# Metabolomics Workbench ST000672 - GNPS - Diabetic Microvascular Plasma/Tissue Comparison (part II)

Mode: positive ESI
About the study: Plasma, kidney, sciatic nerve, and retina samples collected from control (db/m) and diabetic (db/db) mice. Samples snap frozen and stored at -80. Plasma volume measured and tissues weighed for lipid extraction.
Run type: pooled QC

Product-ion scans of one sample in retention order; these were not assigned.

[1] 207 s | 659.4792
89.068 1
133.082 2
177.113 9
221.140 2
265.168 2
269.136 2
349.329 1
365.315 1
413.259 3
515.303 4
539.265 2
574.384 2
599.338 4
617.356 6
617.400 5
650.963 22
651.461 2
657.383 7
659.477 100

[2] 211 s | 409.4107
100.113 6
149.023 100
150.027 48
167.034 15
168.038 10
280.163 16
392.287 82

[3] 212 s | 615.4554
71.088 1
89.064 4
133.087 5
143.152 3
221.142 2
239.164 2
287.304 2
332.308 2
495.211 1
495.285 2
502.086 2
555.256 14
571.294 5
571.323 4
580.456 2
598.442 9
606.918 7
606.950 4
615.451 100

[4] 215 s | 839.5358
184.073 71
185.076 9
698.506 5
803.532 5
821.550 100

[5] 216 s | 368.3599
59.062 100
59.069 13
109.101 14
112.075 5
171.080 6
183.080 18
281.104 64
285.121 15
309.276 87
310.310 8
332.354 24
350.334 34
351.305 25

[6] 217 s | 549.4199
87.042 5
89.063 9
133.087 15
159.124 9
177.115 16
204.982 8
317.105 37
377.124 32
414.767 8
414.776 5
489.251 100
489.301 5
540.899 56
549.420 85

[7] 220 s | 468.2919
88.114 3
89.060 2
133.086 4
151.024 1
177.117 3
187.022 5
204.047 3
272.073 3
283.174 28
300.094 1
314.125 3
328.137 1
342.151 2
408.346 2
427.294 1
433.401 3
451.356 11
451.408 4
468.295 100

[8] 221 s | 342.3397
59.063 12
83.088 8
143.108 6
149.135 7
167.143 9
177.164 7
185.153 7
199.170 12
205.195 7
213.190 7
227.196 11
241.215 14
251.238 8
255.233 13
269.248 9
283.254 6
284.293 13
289.294 7
307.302 27
314.339 8
325.312 100
342.338 72

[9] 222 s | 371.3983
59.062 12
88.113 100
129.050 11
259.189 8
312.294 19
354.342 11
371.400 24

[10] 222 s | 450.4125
59.063 100
60.065 7
60.082 15
88.115 9
133.089 4
149.022 9
151.095 5
285.286 5
347.317 62
367.200 4
391.283 22
433.214 6
433.388 19

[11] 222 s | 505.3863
89.061 5
133.086 5
177.108 2
221.140 11
362.222 3
392.288 8
496.876 30
505.385 100

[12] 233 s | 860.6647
89.061 1
133.085 1
177.114 1
184.073 2
341.341 1
385.364 1
386.273 1
470.313 3
658.495 1
677.477 6
719.512 1
783.503 1
801.468 11
802.552 1
824.522 1
824.576 1
842.573 3
843.635 8
860.661 100

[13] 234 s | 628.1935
207.036 8
223.064 25
266.999 24
281.052 20
297.084 7
341.018 22
355.070 92
371.101 100
429.088 20
445.119 27
593.159 10
611.168 7
628.193 69

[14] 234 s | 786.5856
184.073 18
313.273 1
385.266 1
395.241 1
395.312 4
396.302 8
413.274 1
414.251 1
414.270 1
601.511 1
627.475 3
645.482 12
645.522 3
699.490 2
768.477 2
768.504 3
768.555 4
769.470 1
769.525 1
784.082 1
786.595 100

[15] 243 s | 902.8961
767.287 6
768.290 6
808.321 5
885.363 55
886.366 100

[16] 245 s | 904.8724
769.298 10
809.328 5
885.367 23
886.364 8
887.372 100
888.376 95
904.865 4

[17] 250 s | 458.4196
88.113 63
173.044 8
273.118 10
285.168 12
286.173 8
329.171 27
385.241 18
397.301 6
398.294 99
416.291 6
416.348 5
423.389 25
441.274 4
441.304 16
441.349 6
458.416 100

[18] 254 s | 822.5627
184.073 13
804.547 30
822.558 100

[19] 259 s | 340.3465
55.058 4
57.072 3
88.114 4
100.107 3
102.129 9
155.043 4
171.078 2
211.105 4
213.121 3
238.152 6
239.145 3
280.203 2
298.180 8
305.208 5
322.205 4
323.138 3
323.173 3
323.204 4
323.218 6
323.259 3
323.320 15
340.347 100

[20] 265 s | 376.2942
57.072 3
88.115 5
98.974 1
255.975 4
256.960 5
291.175 1
293.162 5
299.268 1
341.289 9
359.307 26
374.269 2
376.293 100

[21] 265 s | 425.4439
88.078 6
88.114 100
425.448 36

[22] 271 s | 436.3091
149.023 56
167.033 7
261.149 5
279.158 9
372.258 4
374.274 15
376.288 100
391.285 61
419.312 7

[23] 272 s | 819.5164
184.073 24
337.273 70
361.270 4
385.271 39
429.237 14
636.461 8
647.511 3
719.501 4
760.466 13
801.486 8
801.513 4
801.574 8
819.521 100

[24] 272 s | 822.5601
184.073 17
804.551 65
822.556 100

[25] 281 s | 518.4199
55.056 3
83.083 6
100.114 42
127.070 2
128.085 2
419.309 6
459.227 6
473.332 9
501.242 4
501.384 10
518.423 100

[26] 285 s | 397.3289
59.066 4
88.111 5
135.116 1
143.153 1
155.030 7
170.924 1
173.041 10
225.191 2
285.166 15
309.221 4
337.264 4
337.280 2
352.358 5
379.301 1
397.327 100

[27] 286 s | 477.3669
59.063 28
292.103 3
348.179 5
404.237 3
477.367 100

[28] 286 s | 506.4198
88.114 99
489.294 7
506.419 100

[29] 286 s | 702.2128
184.068 5
207.032 4
221.087 3
223.062 13
266.999 13
281.054 20
297.080 7
312.324 14
315.092 5
341.019 25
355.070 58
371.104 47
429.086 50
445.115 34
445.141 4
519.137 5
522.523 5
651.156 4
667.168 10
667.193 4
684.568 7
702.210 100

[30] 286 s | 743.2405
59.060 5
59.064 14
352.362 13
353.351 14
584.469 12
601.502 16
602.475 15
602.534 13
628.529 16
743.234 100
